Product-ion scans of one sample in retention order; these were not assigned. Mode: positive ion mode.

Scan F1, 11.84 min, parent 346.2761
m=75.0260 i=10000; m=286.2192 i=6470; m=304.2297 i=1965; m=117.0729 i=1558; m=93.0366 i=692
m=287.2220 i=652; m=242.2294 i=478; m=230.2112 i=401; m=89.0416 i=271; m=76.0255 i=249
m=260.2400 i=233; m=305.2325 i=216; m=318.2443 i=118; m=57.0701 i=100

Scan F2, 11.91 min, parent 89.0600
m=72.0441 i=10000; m=70.0651 i=4075; m=61.0283 i=1897; m=79.9052 i=1722

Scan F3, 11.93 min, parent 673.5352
m=75.0260 i=10000; m=117.0729 i=2998; m=286.2193 i=2178; m=304.2301 i=867; m=328.2657 i=831
m=93.0366 i=720; m=89.0416 i=357; m=76.0256 i=258; m=287.2242 i=199; m=360.2421 i=120

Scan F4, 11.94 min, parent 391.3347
m=149.0231 i=10000; m=75.0260 i=7827; m=286.2179 i=2837; m=117.0729 i=2242; m=304.2305 i=1638
m=345.2110 i=521; m=229.8217 i=463; m=93.0362 i=448; m=165.8327 i=391; m=125.1393 i=377
m=107.0167 i=374; m=83.9242 i=370

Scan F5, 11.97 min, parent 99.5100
m=83.0854 i=10000; m=55.0544 i=4531; m=54.1546 i=1237; m=84.4209 i=1102; m=68.4276 i=1055
m=57.2220 i=1010; m=62.7081 i=972

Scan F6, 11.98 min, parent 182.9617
m=167.0996 i=10000; m=143.0633 i=5342; m=75.0260 i=2805; m=69.0447 i=2163; m=169.0790 i=965
m=99.9689 i=486; m=117.9796 i=388; m=168.1024 i=378; m=115.9636 i=158; m=98.9612 i=145
m=93.0364 i=144; m=107.0854 i=116

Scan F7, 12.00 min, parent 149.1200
m=73.0647 i=10000; m=59.0494 i=5473; m=121.0284 i=2886; m=105.0332 i=358; m=74.0680 i=309
m=87.0437 i=293; m=136.1466 i=251; m=81.0743 i=217

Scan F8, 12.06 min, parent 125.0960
m=83.0600 i=10000; m=111.0207 i=9589; m=77.9068 i=8543; m=76.0887 i=7967; m=79.0544 i=7510
m=91.8596 i=6987; m=50.0580 i=5914

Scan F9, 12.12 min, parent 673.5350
m=75.0260 i=10000; m=117.0729 i=3274; m=286.2199 i=2358; m=304.2298 i=1188; m=93.0366 i=867
m=328.2661 i=790; m=409.3783 i=191; m=89.0417 i=173; m=82.1185 i=149; m=72.9591 i=125

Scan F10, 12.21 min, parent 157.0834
m=157.0834 i=10000; m=115.9639 i=902; m=102.0911 i=359; m=107.0615 i=235

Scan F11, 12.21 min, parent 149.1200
m=73.0647 i=10000; m=59.0493 i=6084; m=121.0280 i=3681; m=105.0334 i=747; m=74.0681 i=331
m=87.0436 i=326; m=84.0179 i=279

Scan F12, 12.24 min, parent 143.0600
m=143.0634 i=10000; m=69.0447 i=3879; m=75.0261 i=1005; m=83.0854 i=718

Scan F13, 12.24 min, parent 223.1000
m=149.0232 i=10000; m=129.1383 i=2563; m=95.0490 i=1898; m=177.0540 i=1135; m=67.0542 i=961
m=182.9623 i=686; m=137.9642 i=682; m=73.0646 i=282; m=150.0270 i=239; m=200.9724 i=221
m=113.9639 i=212; m=141.9585 i=206; m=138.9718 i=203; m=132.1248 i=162; m=191.1381 i=159
m=68.9045 i=156; m=123.0972 i=154; m=79.0173 i=152

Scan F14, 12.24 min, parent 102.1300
m=102.1276 i=10000; m=59.0604 i=1348; m=74.0962 i=1113; m=58.0652 i=358; m=52.0658 i=179

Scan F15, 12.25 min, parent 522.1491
m=281.0506 i=10000; m=149.0447 i=4924; m=299.0611 i=4216; m=73.0466 i=1318; m=282.0527 i=1085
m=415.8388 i=856; m=344.9769 i=776; m=395.6946 i=770; m=221.0836 i=758; m=292.9072 i=741
m=166.1202 i=700; m=150.0431 i=652; m=92.1121 i=613; m=86.9627 i=569; m=68.0506 i=544
m=54.9709 i=528

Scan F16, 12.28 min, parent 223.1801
m=149.0231 i=10000; m=129.1385 i=3748; m=95.0490 i=2307; m=137.9642 i=1178; m=67.0543 i=1119
m=150.0268 i=907; m=177.0543 i=662; m=141.9586 i=340; m=113.9635 i=284; m=73.0645 i=277
m=182.9617 i=263; m=138.9717 i=261; m=159.9456 i=224; m=141.9356 i=215; m=223.1804 i=194
m=155.9745 i=188; m=65.0388 i=169; m=218.9638 i=157

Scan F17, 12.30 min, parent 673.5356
m=75.0259 i=10000; m=117.0727 i=2969; m=286.2186 i=1798; m=328.2655 i=912; m=304.2307 i=732
m=93.0367 i=682; m=76.0254 i=190; m=287.2219 i=181; m=107.0523 i=154; m=89.0415 i=129
m=313.2426 i=117

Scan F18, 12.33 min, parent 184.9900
m=167.0997 i=10000; m=143.0634 i=6387; m=75.0260 i=2462; m=69.0447 i=2056; m=169.0784 i=806
m=168.1016 i=562; m=99.9691 i=549; m=144.0654 i=151; m=143.9590 i=145; m=107.0859 i=119
m=115.9643 i=118; m=103.9555 i=103; m=114.9563 i=103; m=111.0920 i=100

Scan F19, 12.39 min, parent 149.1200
m=73.0647 i=10000; m=59.0493 i=5666; m=121.0283 i=2013; m=105.0331 i=301; m=63.9244 i=258
m=52.0257 i=239

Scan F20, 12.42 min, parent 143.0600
m=143.0633 i=10000; m=69.0445 i=3438; m=75.0261 i=1759; m=118.9848 i=758; m=56.9698 i=590
m=53.0766 i=575

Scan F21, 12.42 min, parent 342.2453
m=75.0260 i=10000; m=301.1389 i=6514; m=117.0732 i=1118; m=210.1976 i=561; m=133.1445 i=544
m=119.0588 i=531; m=182.7980 i=521; m=80.0334 i=503; m=51.9360 i=400

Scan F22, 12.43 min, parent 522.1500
m=281.0513 i=10000; m=149.0447 i=5669; m=299.0606 i=5273; m=282.0526 i=952; m=221.0841 i=909
m=344.9763 i=880; m=73.0468 i=814; m=464.1513 i=583; m=300.0614 i=539; m=341.0188 i=492
m=348.1382 i=474; m=359.0294 i=468; m=276.8763 i=446; m=169.0028 i=428; m=174.0855 i=405
m=105.8989 i=390; m=112.1039 i=389; m=176.9906 i=389

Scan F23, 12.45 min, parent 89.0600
m=70.0651 i=10000; m=72.0442 i=7106; m=72.0808 i=3876; m=58.9456 i=3249; m=59.9814 i=3174

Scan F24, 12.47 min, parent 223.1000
m=149.0233 i=10000; m=129.1384 i=3206; m=95.0490 i=2505; m=177.0548 i=1976; m=137.9640 i=775
m=182.9624 i=679; m=67.0542 i=659; m=141.9587 i=614; m=113.9638 i=310; m=80.0050 i=280

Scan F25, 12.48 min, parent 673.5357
m=75.0260 i=10000; m=117.0728 i=3186; m=286.2188 i=2118; m=304.2297 i=1074; m=328.2662 i=957
m=93.0366 i=690; m=89.0418 i=150; m=425.2547 i=118

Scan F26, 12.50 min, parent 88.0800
m=70.0650 i=10000; m=72.0443 i=2065

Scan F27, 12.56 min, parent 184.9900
m=167.0997 i=10000; m=143.0634 i=6772; m=75.0260 i=2864; m=69.0448 i=2468; m=169.0793 i=1202
m=168.1021 i=283; m=99.9694 i=235; m=127.0869 i=201; m=112.0889 i=184

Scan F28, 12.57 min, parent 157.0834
m=157.0835 i=10000; m=136.8528 i=284; m=91.8771 i=269; m=89.9663 i=248

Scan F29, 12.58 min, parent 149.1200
m=73.0648 i=10000; m=59.0494 i=4892; m=121.0282 i=2347; m=74.0680 i=398; m=79.9960 i=335
m=101.0690 i=313; m=54.9277 i=290; m=107.8953 i=275

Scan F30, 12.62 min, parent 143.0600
m=143.0634 i=10000; m=69.0446 i=1753; m=75.0260 i=1146; m=61.8884 i=703

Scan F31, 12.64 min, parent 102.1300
m=102.1276 i=10000; m=74.0962 i=1544; m=59.0605 i=1337; m=58.0653 i=284; m=75.9801 i=247

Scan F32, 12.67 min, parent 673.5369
m=75.0260 i=10000; m=117.0729 i=3230; m=286.2191 i=2437; m=304.2290 i=1216; m=328.2664 i=1030
m=93.0363 i=734; m=89.0416 i=282; m=471.9449 i=162; m=385.0974 i=150; m=301.1071 i=144
m=590.2902 i=136; m=76.0254 i=133; m=195.1835 i=133; m=497.8241 i=130; m=446.3707 i=127
m=107.0530 i=126; m=56.9441 i=109; m=80.0063 i=105

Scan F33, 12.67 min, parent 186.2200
m=186.2214 i=10000; m=167.0995 i=9077; m=69.0447 i=6035; m=143.0632 i=5718; m=168.1015 i=3699
m=75.0259 i=3372; m=145.0594 i=939; m=142.9592 i=692; m=50.9172 i=682; m=108.9878 i=578

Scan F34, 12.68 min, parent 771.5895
m=360.2370 i=10000; m=149.0444 i=3640; m=361.2390 i=1019; m=634.9188 i=666; m=513.7011 i=602
m=471.8460 i=552; m=55.9096 i=403

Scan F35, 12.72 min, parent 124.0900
m=124.0869 i=10000; m=115.8810 i=460; m=59.0595 i=362

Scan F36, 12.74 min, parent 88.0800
m=70.0651 i=10000; m=73.7678 i=2071; m=84.7079 i=1998; m=78.6879 i=1739; m=72.3011 i=1650
m=66.1336 i=1641; m=56.7711 i=1601; m=69.5024 i=1558; m=65.6848 i=1370

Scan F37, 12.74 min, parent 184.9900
m=167.0997 i=10000; m=143.0634 i=7183; m=75.0260 i=2690; m=69.0447 i=2242; m=169.0791 i=762
m=99.9688 i=404; m=93.0364 i=261; m=168.1008 i=235; m=89.0415 i=135

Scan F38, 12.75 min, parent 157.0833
m=157.0834 i=10000; m=102.0904 i=354; m=64.0560 i=271; m=136.8238 i=251; m=132.9435 i=246
m=64.0601 i=232

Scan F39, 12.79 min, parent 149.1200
m=73.0647 i=10000; m=59.0493 i=3809; m=121.0284 i=2405; m=105.0339 i=323; m=102.8621 i=320
m=79.9915 i=272

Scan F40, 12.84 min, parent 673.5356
m=75.0261 i=10000; m=117.0729 i=3098; m=286.2198 i=1833; m=328.2655 i=941; m=304.2285 i=852
m=93.0364 i=581; m=89.0414 i=198; m=76.0255 i=177; m=471.9974 i=169; m=406.3024 i=141
m=107.0524 i=134; m=556.6387 i=134; m=167.7981 i=132; m=271.7277 i=128; m=524.0906 i=126
m=170.0452 i=122; m=171.8921 i=119; m=167.0257 i=116

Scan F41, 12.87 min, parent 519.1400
m=281.0505 i=10000; m=149.0446 i=6816; m=299.0611 i=5137; m=73.0467 i=3491; m=344.9759 i=1573
m=326.9654 i=1127; m=221.0843 i=1125; m=167.0553 i=864; m=282.0510 i=727; m=225.0423 i=397
m=223.0630 i=384; m=341.0158 i=383; m=265.0211 i=341; m=91.0571 i=285; m=163.0606 i=268
m=471.9088 i=225; m=217.8872 i=218; m=227.0235 i=218

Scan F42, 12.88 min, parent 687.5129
m=75.0260 i=10000; m=117.0729 i=3391; m=286.2209 i=1801; m=304.2299 i=701; m=93.0364 i=645
m=435.2730 i=610; m=328.2715 i=594; m=100.8908 i=590; m=136.9139 i=576; m=102.1163 i=568
m=273.0833 i=552; m=109.1027 i=544; m=109.0943 i=542; m=64.0697 i=496; m=53.9350 i=414
m=60.0629 i=411

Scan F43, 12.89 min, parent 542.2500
m=284.0485 i=10000; m=283.0474 i=6709; m=149.0449 i=6255; m=285.0456 i=5742; m=151.0415 i=5415
m=301.0578 i=3413; m=73.0465 i=3325; m=286.0470 i=3235; m=303.0570 i=2913; m=302.0613 i=2515
m=150.0456 i=2485; m=300.0594 i=1274; m=282.0508 i=1262; m=152.0436 i=1131; m=75.0432 i=1001
m=224.0810 i=735; m=304.0579 i=730; m=346.0122 i=704

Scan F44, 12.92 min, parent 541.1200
m=283.0484 i=10000; m=284.0488 i=5166; m=541.1202 i=5088; m=301.0590 i=4885; m=149.0447 i=4883
m=285.0465 i=4670; m=151.0411 i=3679; m=302.0590 i=3030; m=282.0513 i=2937; m=281.0507 i=2671
m=303.0570 i=2642; m=419.0327 i=2551; m=150.0445 i=1854; m=346.9728 i=1794; m=348.9707 i=1742
m=300.0619 i=1526; m=347.9728 i=1379; m=223.0819 i=1290

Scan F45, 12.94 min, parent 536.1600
m=281.0507 i=10000; m=149.0447 i=6060; m=299.0613 i=4504; m=73.0468 i=2169; m=221.0841 i=1526
m=344.9756 i=1221; m=282.0515 i=1057; m=223.0633 i=867; m=326.9650 i=807; m=341.0169 i=704
m=167.0552 i=513; m=225.0425 i=444; m=300.0621 i=410; m=415.0364 i=367; m=147.0654 i=322
m=359.0280 i=313; m=239.0945 i=292; m=150.0446 i=242

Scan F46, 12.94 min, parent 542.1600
m=284.0486 i=10000; m=283.0482 i=8698; m=285.0459 i=7555; m=302.0591 i=5728; m=151.0412 i=5488
m=149.0446 i=5297; m=303.0563 i=4552; m=301.0596 i=3857; m=282.0513 i=3698; m=420.0330 i=2905
m=286.0479 i=2746; m=150.0441 i=2299; m=348.9720 i=2079; m=419.0344 i=2006; m=347.9729 i=1941
m=304.0585 i=1753; m=300.0614 i=1716; m=223.0822 i=1652

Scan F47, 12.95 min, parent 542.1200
m=542.1204 i=10000; m=284.0492 i=5293; m=283.0475 i=4744; m=285.0457 i=3925; m=151.0411 i=3177
m=302.0595 i=3006; m=303.0567 i=2874; m=301.0588 i=2494; m=149.0444 i=2122; m=286.0472 i=1807
m=282.0515 i=1577; m=420.0327 i=1472; m=150.0455 i=1331; m=348.9722 i=1260; m=419.0336 i=1189
m=304.0575 i=1146; m=281.0508 i=1040; m=349.9722 i=976

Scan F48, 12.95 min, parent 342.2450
m=75.0260 i=10000; m=301.1405 i=3628; m=117.0727 i=1080; m=317.2856 i=934; m=339.2016 i=911
m=245.0444 i=897; m=160.9546 i=872; m=115.9596 i=814; m=253.2685 i=792; m=162.1636 i=773
m=119.9771 i=726; m=61.9740 i=642; m=56.9483 i=562

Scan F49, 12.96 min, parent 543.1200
m=543.1183 i=10000; m=285.0461 i=2465; m=283.0471 i=1956; m=303.0566 i=1307; m=284.0492 i=1300
m=151.0418 i=1034; m=149.0450 i=494; m=304.0582 i=464; m=421.0296 i=383; m=348.9757 i=380
m=301.0595 i=329; m=419.0336 i=317; m=153.0389 i=316; m=320.2666 i=312; m=540.3420 i=307
m=150.0444 i=306; m=350.9702 i=286; m=320.3073 i=282

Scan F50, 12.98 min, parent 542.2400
m=283.0483 i=10000; m=284.0494 i=9492; m=151.0411 i=9258; m=285.0451 i=8457; m=149.0446 i=7412
m=302.0584 i=5508; m=303.0573 i=5244; m=73.0467 i=4719; m=286.0457 i=4541; m=150.0448 i=4199
m=301.0590 i=4146; m=282.0513 i=3804; m=152.0429 i=2258; m=304.0582 i=2246; m=300.0618 i=2151
m=348.9715 i=1968; m=347.9712 i=1709; m=75.0435 i=1526

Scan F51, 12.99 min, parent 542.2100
m=284.0489 i=10000; m=283.0489 i=8787; m=285.0465 i=8596; m=302.0599 i=6164; m=151.0413 i=5574
m=301.0587 i=5541; m=149.0447 i=5186; m=303.0564 i=4648; m=286.0483 i=3689; m=282.0519 i=3104
m=150.0454 i=2561; m=348.9713 i=2333; m=304.0578 i=2133; m=420.0320 i=1937; m=347.9744 i=1791
m=419.0328 i=1761; m=349.9722 i=1680; m=152.0426 i=1676

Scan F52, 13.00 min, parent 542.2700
m=283.0479 i=10000; m=151.0415 i=9897; m=284.0490 i=9824; m=285.0468 i=8936; m=149.0448 i=6914
m=73.0466 i=4839; m=303.0582 i=4709; m=302.0598 i=4221; m=150.0447 i=4109; m=301.0597 i=4102
m=282.0519 i=3621; m=286.0479 i=2866; m=304.0574 i=2837; m=75.0435 i=1489; m=348.9701 i=1412
m=152.0431 i=1339; m=300.0617 i=1235; m=347.9745 i=1100

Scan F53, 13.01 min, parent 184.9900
m=167.0995 i=10000; m=143.0633 i=6543; m=69.0448 i=1974; m=75.0261 i=1852; m=169.0791 i=902
m=99.9690 i=364; m=93.0365 i=267; m=117.9796 i=241; m=168.1033 i=227; m=55.9413 i=151

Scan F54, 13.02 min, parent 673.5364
m=75.0261 i=10000; m=117.0730 i=3052; m=286.2198 i=2124; m=304.2295 i=1027; m=328.2661 i=902
m=93.0366 i=713; m=89.0416 i=168; m=329.2689 i=130; m=305.2343 i=106

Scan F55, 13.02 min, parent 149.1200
m=73.0648 i=10000; m=121.0283 i=8401; m=59.0492 i=5110; m=93.0327 i=874

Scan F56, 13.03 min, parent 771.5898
m=360.2378 i=10000; m=149.0449 i=4458; m=328.2666 i=1265; m=361.2396 i=1139; m=75.0260 i=419
m=248.0040 i=338; m=388.3774 i=328; m=57.0648 i=198

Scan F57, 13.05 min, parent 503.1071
m=281.0511 i=10000; m=149.0450 i=9355; m=299.0620 i=4453; m=73.0468 i=3845; m=221.0847 i=2893
m=344.9773 i=2148; m=326.9648 i=1013; m=157.0828 i=919; m=391.4802 i=581; m=129.0173 i=548
m=75.0601 i=537; m=64.0775 i=506; m=167.0548 i=487

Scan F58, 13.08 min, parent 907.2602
m=221.0844 i=10000; m=73.0468 i=7158; m=149.0449 i=6655; m=341.0175 i=5981; m=281.0506 i=5649
m=359.0282 i=4768; m=285.0090 i=4355; m=355.0698 i=4194; m=225.0426 i=3604; m=299.0611 i=3359
m=239.0956 i=1853; m=268.9783 i=1475; m=360.0281 i=1428; m=222.0849 i=1375; m=356.0699 i=1317
m=227.0222 i=1279; m=342.0192 i=1223; m=282.0511 i=734

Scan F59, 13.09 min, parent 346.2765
m=75.0260 i=10000; m=286.2191 i=6343; m=304.2298 i=2773; m=117.0729 i=1411; m=287.2224 i=814
m=93.0366 i=591; m=242.2292 i=588; m=305.2334 i=436; m=230.2108 i=249; m=89.0416 i=243
m=260.2408 i=210; m=76.0254 i=175; m=314.7758 i=124; m=110.9214 i=103

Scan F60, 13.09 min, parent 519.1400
m=281.0507 i=10000; m=149.0448 i=7827; m=299.0611 i=4812; m=73.0468 i=3127; m=221.0843 i=1707
m=344.9735 i=1475; m=326.9663 i=784; m=341.0165 i=489; m=282.0511 i=480; m=91.0571 i=386
m=167.0557 i=372; m=239.0936 i=300; m=283.0291 i=274; m=223.0649 i=272; m=300.0630 i=251
m=225.0411 i=240; m=75.0261 i=239; m=235.9990 i=216

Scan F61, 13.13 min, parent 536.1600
m=281.0506 i=10000; m=149.0447 i=6255; m=299.0612 i=4678; m=73.0467 i=2137; m=221.0841 i=1461
m=344.9753 i=1328; m=282.0511 i=961; m=223.0633 i=881; m=341.0169 i=763; m=326.9655 i=665
m=167.0552 i=622; m=300.0620 i=515; m=225.0426 i=427; m=359.0272 i=397; m=415.0359 i=390
m=239.0946 i=327; m=150.0444 i=288; m=163.0602 i=267

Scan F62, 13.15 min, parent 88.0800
m=70.0650 i=10000; m=51.2365 i=1404; m=54.4494 i=1327

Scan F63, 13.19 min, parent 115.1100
m=75.0259 i=10000; m=74.0964 i=2634; m=97.0649 i=2067

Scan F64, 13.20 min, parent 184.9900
m=167.0997 i=10000; m=143.0633 i=6475; m=75.0260 i=2793; m=69.0446 i=1975; m=169.0788 i=1194
m=99.9689 i=340; m=168.1021 i=254; m=150.1977 i=207; m=79.9772 i=168; m=73.9079 i=150
m=51.9074 i=143

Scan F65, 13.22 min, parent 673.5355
m=75.0260 i=10000; m=117.0728 i=3235; m=286.2190 i=2247; m=328.2662 i=814; m=304.2309 i=772
m=93.0364 i=410; m=89.0415 i=235; m=287.2192 i=191; m=337.4162 i=114; m=240.9116 i=105

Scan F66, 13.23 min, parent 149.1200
m=73.0647 i=10000; m=121.0283 i=6542; m=59.0494 i=4678; m=93.0331 i=682; m=136.0690 i=660
m=146.1436 i=657; m=50.0411 i=524

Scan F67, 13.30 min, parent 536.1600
m=281.0507 i=10000; m=149.0448 i=6626; m=299.0614 i=5210; m=221.0838 i=1903; m=73.0467 i=1725
m=344.9746 i=1331; m=282.0519 i=808; m=223.0634 i=745; m=300.0621 i=660; m=341.0164 i=659
m=326.9655 i=617; m=167.0550 i=470; m=359.0272 i=246; m=225.0427 i=235; m=283.0308 i=197
m=415.0341 i=165; m=239.0943 i=164; m=313.0759 i=162

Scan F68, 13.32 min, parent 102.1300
m=102.1276 i=10000; m=59.0605 i=1565; m=74.0963 i=1414; m=58.0651 i=385

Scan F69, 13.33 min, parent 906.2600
m=221.0841 i=10000; m=73.0468 i=9341; m=341.0166 i=8267; m=149.0448 i=7095; m=355.0685 i=6016
m=281.0508 i=5923; m=359.0273 i=4709; m=285.0088 i=4297; m=299.0611 i=3672; m=225.0423 i=3267
m=239.0946 i=2499; m=268.9781 i=1781; m=342.0170 i=1573; m=209.0118 i=1406; m=222.0854 i=1285
m=344.9759 i=1187; m=360.0287 i=1162; m=356.0682 i=1074

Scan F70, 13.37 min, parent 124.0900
m=124.0868 i=10000; m=105.9546 i=542

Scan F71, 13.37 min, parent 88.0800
m=70.0653 i=10000; m=72.0647 i=6104; m=64.0147 i=4961

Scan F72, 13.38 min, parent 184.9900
m=167.0995 i=10000; m=143.0633 i=6548; m=69.0449 i=2734; m=75.0260 i=2358; m=169.0794 i=1327
m=168.1016 i=339; m=55.0637 i=231

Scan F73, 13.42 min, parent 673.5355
m=75.0260 i=10000; m=117.0729 i=3750; m=286.2195 i=2477; m=304.2305 i=826; m=328.2658 i=793
m=93.0367 i=627; m=89.0417 i=239; m=606.4838 i=178; m=322.7752 i=154; m=307.7315 i=151
m=290.8782 i=137

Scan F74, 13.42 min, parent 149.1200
m=73.0647 i=10000; m=59.0493 i=5200; m=121.0283 i=3123; m=65.0385 i=591; m=72.0108 i=580
m=57.9098 i=579; m=79.9617 i=529

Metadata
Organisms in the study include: Bacteria, Fungi
MS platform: Q Exactive Plus
Material: surface swab extract (ethanol) of wetted wood coupon
Extract: ethanol swab extract
Method: reverse phase LC-MS/MS, Q Exactive Plus
Title: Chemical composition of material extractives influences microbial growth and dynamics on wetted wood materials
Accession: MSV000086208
